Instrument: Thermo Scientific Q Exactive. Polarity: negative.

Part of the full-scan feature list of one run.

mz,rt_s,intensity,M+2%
97.977,996,1.2e5,-
100.986,996,3.5e5,-
412.883,996,1.8e5,-
222.885,996,1.8e5,-
380.864,996,1.3e5,-
354.942,996,1.2e5,-
276.853,996,1.8e5,-
282.887,996,1.5e5,-
318.864,997,4.0e5,-
352.861,997,1.1e5,-
216.928,997,7.1e5,-
143.108,997,4.7e5,-
280.908,997,3.2e5,-
180.952,997,3.0e5,-
334.895,997,2.8e5,-
272.895,997,2.2e5,-
378.885,997,2.0e5,-
97.001,997,1.9e5,-
256.864,997,1.6e5,-
320.843,997,1.5e5,-
338.866,997,1.4e5,-
194.908,997,1.4e5,-
96.960,997,1.3e5,-
304.869,997,1.2e5,-
83.025,997,6.6e5,-
214.940,997,2.8e5,-
137.036,997,1.2e5,-
157.055,998,7.5e5,-
374.926,998,2.5e5,-
279.932,998,1.6e5,-
238.916,998,1.8e5,-
266.913,998,1.2e5,-
316.903,998,1.2e5,-
376.906,998,5.8e5,-
260.879,998,2.5e5,-
240.890,998,1.1e5,-
318.921,999,8.2e5,-
314.905,999,8.0e5,-
204.913,999,7.9e5,-
302.890,999,6.7e5,-
178.934,999,4.8e5,-
280.927,999,4.3e5,-
256.921,999,3.1e5,-
274.960,999,2.8e5,-
296.958,999,2.6e5,-
362.929,999,2.3e5,-
400.867,999,2.0e5,-
338.950,999,1.8e5,-
82.030,999,1.7e5,-
326.851,999,1.3e5,-
372.937,999,1.1e5,-
177.983,999,1.1e5,-
312.916,999,1.1e5,-
392.937,999,4.2e5,-
458.909,999,3.7e5,-
134.973,999,1.9e5,-
336.887,999,1.5e5,-
233.154,999,1.4e5,-
474.883,999,1.2e5,-
378.903,999,1.1e5,-
92.975,999,4.6e5,-
107.036,999,1.9e5,-
156.929,999,8.4e5,-
172.958,999,4.0e5,-
158.939,999,1.2e5,-
244.905,1000,3.8e5,-
460.888,1000,1.9e5,-
386.872,1000,1.6e5,-
342.882,1000,1.5e5,-
144.024,1000,1.4e5,-
418.890,1000,1.3e5,-
92.025,1000,1.3e5,-
295.963,1000,1.3e5,-
364.890,1000,1.2e5,-
498.901,1000,1.1e5,-
102.020,1000,1.1e5,-
286.916,1000,8.7e5,-
362.911,1000,3.5e5,-
222.942,1000,1.7e5,-
154.947,1000,1.6e5,-
132.056,1000,1.5e5,-
91.030,1000,1.5e5,-
361.936,1000,1.3e5,-
384.893,1000,4.1e5,-
101.981,1000,3.4e5,-
466.896,1000,2.9e5,-
326.909,1000,2.8e5,-
444.914,1000,2.8e5,-
478.911,1000,2.3e5,-
474.940,1000,2.1e5,-
436.927,1000,2.1e5,-
97.000,1000,1.8e5,-
296.942,1000,1.4e5,-
482.870,1000,1.2e5,-
240.973,1001,9.0e5,-
400.924,1001,4.5e5,-
396.908,1001,4.1e5,-
264.934,1001,2.7e5,-
322.893,1001,1.7e5,-
416.898,1001,1.6e5,-
300.929,1001,1.3e5,-
468.875,1001,1.3e5,-
404.896,1001,1.3e5,-
224.916,1001,1.1e5,-
264.960,1001,1.1e5,-
156.927,1001,6.5e5,-
198.966,1001,1.2e5,-
444.933,1001,1.7e5,-
84.991,1001,1.1e5,-
458.966,1002,8.2e5,-
264.953,1002,4.6e5,-
358.953,1002,4.4e5,-
346.937,1002,4.2e5,-
126.905,1002,3.6e5,-
482.927,1002,3.2e5,-
320.913,1002,2.9e5,-
228.931,1002,2.6e5,-
92.025,1002,2.2e5,-
86.025,1002,2.2e5,-
156.005,1002,2.1e5,-
548.899,1002,2.1e5,-
526.917,1002,2.0e5,-
248.960,1002,2.0e5,-
136.051,1002,1.8e5,-
306.919,1002,1.7e5,-
164.978,1002,1.5e5,-
408.911,1002,1.4e5,-
385.954,1002,1.3e5,-
75.008,1002,8.8e5,-
100.986,1002,7.1e5,-
162.960,1002,6.5e5,-
258.987,1002,6.1e5,-
428.940,1002,3.7e5,-
263.958,1002,3.4e5,-
188.939,1002,2.9e5,-
420.953,1002,2.3e5,-
205.974,1002,1.6e5,-
377.966,1002,1.5e5,-
518.930,1002,1.5e5,-
356.963,1002,1.5e5,-
452.901,1002,1.4e5,-
145.971,1002,1.2e5,-
425.977,1002,1.1e5,-
162.940,1002,7.5e5,-
144.975,1002,6.7e5,-
283.029,1002,1.5e5,-
486.898,1002,1.2e5,-
526.936,1002,1.1e5,-
490.914,1002,1.1e5,-
270.942,1003,9.4e5,-
524.938,1003,7.5e5,-
368.919,1003,7.0e5,-
240.947,1003,3.6e5,-
540.912,1003,2.8e5,-
378.961,1003,2.3e5,-
630.902,1003,2.0e5,-
281.107,1003,1.5e5,-
370.898,1003,1.4e5,-
560.914,1003,1.4e5,-
136.991,1003,1.2e5,-
345.952,1003,1.2e5,-
572.917,1003,1.2e5,-
154.062,1003,5.6e5,-
196.994,1003,2.5e5,-
622.915,1003,2.4e5,-
534.905,1003,1.4e5,-
141.195,1003,1.2e5,-
141.124,1003,1.1e5,-
200.954,1003,9.3e5,-
428.959,1003,2.8e5,-
608.920,1003,2.2e5,-
151.061,1003,1.7e5,-
180.977,1003,1.3e5,-
303.951,1003,1.1e5,-
532.925,1004,4.5e5,-
345.962,1004,3.4e5,-
261.979,1004,2.5e5,-
404.979,1004,2.4e5,-
420.972,1004,1.9e5,-
564.930,1004,1.9e5,-
600.933,1004,1.5e5,-
520.944,1004,1.2e5,-
232.965,1004,1.2e5,-
329.979,1004,1.1e5,-
140.838,1004,1.1e5,-
239.997,1004,7.5e5,-
142.012,1004,5.3e5,-
402.916,1004,3.4e5,-
510.962,1004,1.9e5,-
322.976,1004,1.9e5,-
712.905,1004,1.5e5,-
304.847,1004,1.5e5,-
244.963,1004,1.3e5,-
556.886,1004,1.3e5,-
466.953,1004,8.3e5,-
540.969,1004,2.5e5,-
179.976,1004,2.1e5,-
118.041,1004,1.7e5,-
646.932,1004,1.6e5,-
638.889,1004,1.4e5,-
459.969,1004,1.2e5,-
115.040,1004,9.0e5,-
462.938,1004,5.2e5,-
157.054,1004,4.4e5,-
330.963,1004,2.8e5,-
690.923,1004,2.0e5,-
666.960,1004,1.5e5,-
548.956,1005,5.8e5,-
450.922,1005,5.3e5,-
223.124,1005,4.8e5,-
82.003,1005,3.5e5,-
346.955,1005,2.8e5,-
132.056,1005,2.5e5,-
502.956,1005,2.2e5,-
280.968,1005,1.6e5,-
120.035,1005,1.4e5,-
195.077,1005,1.2e5,-
140.960,1005,9.1e5,-
510.943,1005,3.6e5,-
181.089,1005,1.8e5,-
570.964,1005,1.6e5,-
419.977,1005,1.4e5,-
171.027,1005,2.5e5,-
484.920,1005,2.3e5,-
460.964,1005,1.7e5,-
157.087,1005,1.5e5,-
140.009,1005,1.4e5,-
247.984,1006,7.3e5,-
227.004,1006,3.3e5,-
221.031,1006,1.5e5,-
262.877,1006,1.4e5,-
99.038,1006,2.1e5,-
135.045,1006,1.4e5,-
248.986,1006,2.5e5,-
137.028,1006,2.3e5,-
166.983,1007,7.8e5,-
197.048,1007,6.9e5,-
584.959,1007,3.1e5,-
142.075,1007,3.0e5,-
181.087,1007,2.6e5,-
486.982,1007,4.4e5,-
427.964,1007,3.7e5,-
388.922,1007,1.6e5,-
120.017,1007,4.7e5,-
340.989,1007,2.7e5,-
242.965,1007,2.0e5,-
483.936,1007,1.9e5,-
128.035,1007,1.5e5,-
151.061,1007,1.3e5,-
512.957,1007,2.8e5,-
99.038,1007,2.4e5,-
264.008,1007,2.4e5,-
561.947,1007,2.0e5,-
98.975,1007,1.9e5,-
86.025,1007,1.9e5,-
480.967,1007,1.6e5,-
142.012,1008,6.9e5,-
614.929,1008,5.3e5,-
180.038,1008,4.3e5,-
592.946,1008,4.2e5,-
471.956,1008,1.9e5,-
606.941,1008,6.7e5,-
304.939,1008,4.6e5,-
412.966,1008,4.2e5,-
638.947,1008,3.1e5,-
141.051,1008,3.0e5,-
602.949,1008,2.2e5,-
525.997,1008,2.1e5,-
566.923,1008,2.1e5,-
704.918,1008,2.1e5,-
136.991,1008,1.4e5,-
101.061,1008,3.9e5,-
121.014,1008,3.0e5,-
156.005,1008,2.0e5,-
287.977,1008,1.9e5,-
346.011,1008,1.9e5,-
141.124,1008,1.5e5,-
643.949,1009,2.6e5,-
542.968,1009,1.9e5,-
552.927,1009,1.8e5,-
684.951,1009,1.8e5,-
578.951,1009,1.7e5,-
708.946,1009,1.7e5,-
434.948,1009,8.8e5,-
630.959,1009,5.5e5,-
100.010,1009,5.3e5,-
778.934,1009,4.5e5,-
181.035,1009,3.4e5,-
561.975,1009,3.2e5,-
402.917,1009,2.8e5,-
166.993,1009,2.7e5,-
556.944,1009,2.1e5,-
344.808,1009,1.7e5,-
198.975,1009,1.6e5,-
494.969,1009,6.6e5,-
688.944,1009,4.9e5,-
120.020,1009,3.3e5,-
544.940,1009,3.3e5,-
573.956,1009,1.8e5,-
521.969,1009,1.8e5,-
786.922,1009,1.8e5,-
82.003,1010,4.9e5,-
696.931,1010,4.8e5,-
255.233,1010,2.5e5,-
245.997,1010,2.5e5,-
838.956,1010,2.4e5,-
386.942,1010,4.9e5,-
756.952,1010,3.7e5,-
109.041,1010,3.4e5,-
491.952,1010,1.7e5,-
128.005,1010,2.8e5,-
265.074,1010,2.6e5,-
424.982,1010,2.4e5,-
410.002,1010,2.2e5,-
626.942,1010,2.1e5,-
660.952,1010,1.9e5,-
113.993,1011,1.9e5,-
203.032,1011,1.1e5,-
592.969,1011,2.0e5,-
631.966,1011,1.7e5,-
85.029,1011,1.1e5,-
412.966,1011,4.5e5,-
554.013,1011,3.8e5,-
443.996,1011,3.5e5,-
369.980,1011,2.3e5,-
611.959,1011,2.1e5,-
125.993,1011,1.8e5,-
140.009,1011,1.8e5,-
365.964,1011,2.4e5,-
142.075,1012,3.3e5,-
677.955,1012,2.0e5,-
591.969,1012,3.8e5,-
647.942,1012,2.2e5,-
468.945,1012,5.6e5,-
430.983,1012,2.2e5,-
640.455,1012,1.2e5,-
546.473,1013,4.3e5,-
179.976,1013,2.1e5,-
840.969,1013,2.0e5,-
612.948,1013,1.1e5,-
650.988,1013,4.5e5,-
616.986,1013,3.0e5,-
652.964,1013,2.2e5,-
583.970,1013,2.2e5,-
681.458,1013,1.1e5,-
225.994,1013,4.8e5,-
166.993,1013,3.2e5,-
480.967,1013,2.8e5,-
614.958,1013,2.6e5,-
95.025,1013,2.3e5,-
725.953,1013,2.1e5,-
804.955,1013,1.9e5,-
860.937,1014,4.2e5,-
720.951,1014,4.0e5,-
681.959,1014,3.4e5,-
307.997,1014,3.4e5,-
248.996,1014,2.6e5,-
759.467,1014,2.1e5,-
563.513,1014,1.9e5,-
410.003,1014,1.1e5,-
488.982,1014,1.1e5,-
516.951,1014,8.4e5,-
224.015,1014,5.2e5,-
565.969,1014,4.0e5,-
493.491,1014,3.3e5,-
729.945,1014,2.9e5,-
327.999,1014,2.2e5,-
730.932,1014,1.3e5,-
774.972,1014,1.1e5,-
674.948,1014,4.9e5,-
505.471,1014,3.2e5,-
595.462,1014,2.6e5,-
643.948,1014,1.2e5,-
500.977,1015,7.4e5,-
463.969,1015,6.6e5,-
712.962,1015,5.0e5,-
751.480,1015,3.4e5,-
483.965,1015,2.9e5,-
800.962,1015,2.6e5,-
706.485,1015,2.6e5,-
733.939,1015,1.9e5,-
741.980,1015,1.2e5,-
240.998,1015,1.1e5,-
569.987,1015,1.1e5,-
553.959,1015,5.1e5,-
673.972,1015,4.4e5,-
606.998,1015,3.6e5,-
512.957,1015,3.5e5,-
562.476,1015,1.3e5,-
82.003,1015,6.5e5,-
541.979,1015,5.6e5,-
770.947,1015,3.7e5,-
583.480,1015,3.4e5,-
624.980,1015,2.6e5,-
655.958,1015,2.1e5,-
520.973,1015,3.8e5,-
524.967,1015,3.5e5,-
422.968,1015,2.9e5,-
386.787,1015,2.8e5,-
201.020,1015,2.6e5,-
